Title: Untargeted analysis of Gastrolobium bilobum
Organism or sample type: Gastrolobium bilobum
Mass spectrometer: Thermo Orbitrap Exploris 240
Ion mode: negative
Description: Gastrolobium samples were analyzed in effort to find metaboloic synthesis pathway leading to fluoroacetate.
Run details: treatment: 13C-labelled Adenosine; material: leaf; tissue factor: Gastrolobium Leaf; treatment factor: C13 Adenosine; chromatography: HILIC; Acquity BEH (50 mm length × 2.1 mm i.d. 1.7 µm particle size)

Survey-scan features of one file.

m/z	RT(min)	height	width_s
381.0676	0.90	5.2e4	2
100.0040	0.90	3.8e5	3
68.9958	0.90	8.4e4	5
157.0506	0.91	1.5e5	4
235.0208	0.91	5.6e4	2
177.0405	0.91	1.8e5	3
172.0252	0.91	5.4e4	11
137.0356	0.91	8.1e4	3
150.0561	0.91	7.2e4	4
240.0361	0.91	3.3e5	3
213.0171	0.92	1.7e5	3
291.0335	0.92	1.1e5	3
223.0459	0.92	1.3e5	3
365.0921	0.92	1.6e5	4
320.0737	0.92	7.3e4	4
215.0142	0.92	6.4e4	3
337.0692	0.93	3.5e5	3
129.0193	0.93	3.8e5	5
415.0858	0.93	1.2e5	3
450.1981	0.94	1.4e5	3
433.2080	0.94	1.2e5	3
339.0666	0.94	1.0e5	3
132.8679	0.94	1.5e5	28
349.0776	0.95	1.1e5	4
146.9231	0.95	5.6e4	1
273.9421	0.95	7.8e4	3
227.0608	0.95	5.3e4	1
254.0799	0.96	7.6e4	3
173.0819	0.96	1.3e5	2
226.0123	0.96	6.9e4	3
134.8946	0.97	1.2e5	3
332.0962	0.97	9.3e4	3
83.0137	0.97	7.4e4	2
289.9242	0.97	6.1e4	1
88.0040	0.97	6.1e4	14
68.9958	0.98	7.9e4	4
63.5043	0.98	6.1e4	2
190.8425	0.98	5.4e4	5
382.0810	0.98	5.8e4	2
281.0991	0.98	4.8e5	3
318.0285	0.99	2.1e5	3
93.0206	0.99	1.4e5	1
437.2143	0.99	7.6e4	2
336.9993	0.99	6.1e4	6
183.9863	0.99	5.4e4	3
319.0551	0.99	6.3e4	1
292.0310	0.99	5.3e5	7
303.0810	0.99	2.2e5	3
178.8152	0.99	1.5e5	3
446.0393	0.99	1.1e5	1
102.0196	0.99	7.0e4	2
75.0088	0.99	6.4e4	3
308.9556	1.00	1.4e5	3
414.1021	1.00	1.2e5	3
345.9633	1.00	1.1e5	2
318.9319	1.00	8.0e4	2
399.9354	1.00	7.8e4	3
78.9185	1.00	5.8e4	2
219.1067	1.00	2.3e5	4
180.8129	1.00	7.3e4	3
430.0759	1.00	6.8e4	2
313.9371	1.00	6.0e4	2
293.0347	1.00	8.4e4	1
80.9168	1.00	1.8e5	1
230.9978	1.00	1.7e5	3
238.0093	1.00	1.0e5	2
176.8173	1.00	9.3e4	2
332.9493	1.00	8.0e4	2
356.0129	1.01	1.9e5	7
221.0190	1.01	9.4e4	2
316.0552	1.01	1.3e5	4
183.9918	1.01	9.9e4	3
286.0909	1.01	1.8e5	4
257.9868	1.01	1.3e5	5
80.9166	1.01	2.0e5	1
308.9841	1.01	1.9e5	4
422.9269	1.01	1.4e5	1
448.9605	1.01	1.3e5	4
280.9157	1.01	1.1e5	5
63.5043	1.01	9.1e4	4
78.9189	1.02	1.8e5	2
350.0324	1.02	1.4e5	5
116.9285	1.02	2.7e5	5
101.9337	1.02	1.6e5	4
304.0287	1.02	9.3e4	2
318.9321	1.02	8.8e4	1
229.9969	1.02	6.4e5	6
331.9478	1.02	4.1e5	5
490.2169	1.02	2.7e5	2
156.9755	1.02	1.5e5	1
412.0343	1.02	9.5e4	2
299.9193	1.02	8.1e4	2
273.9477	1.02	6.5e5	4
405.0940	1.02	2.2e5	4
299.0649	1.02	1.9e5	2
307.9348	1.02	1.3e5	6
430.9871	1.02	1.2e5	4
447.9587	1.03	5.0e5	4
173.9262	1.03	4.0e5	27
309.0464	1.03	2.9e5	3
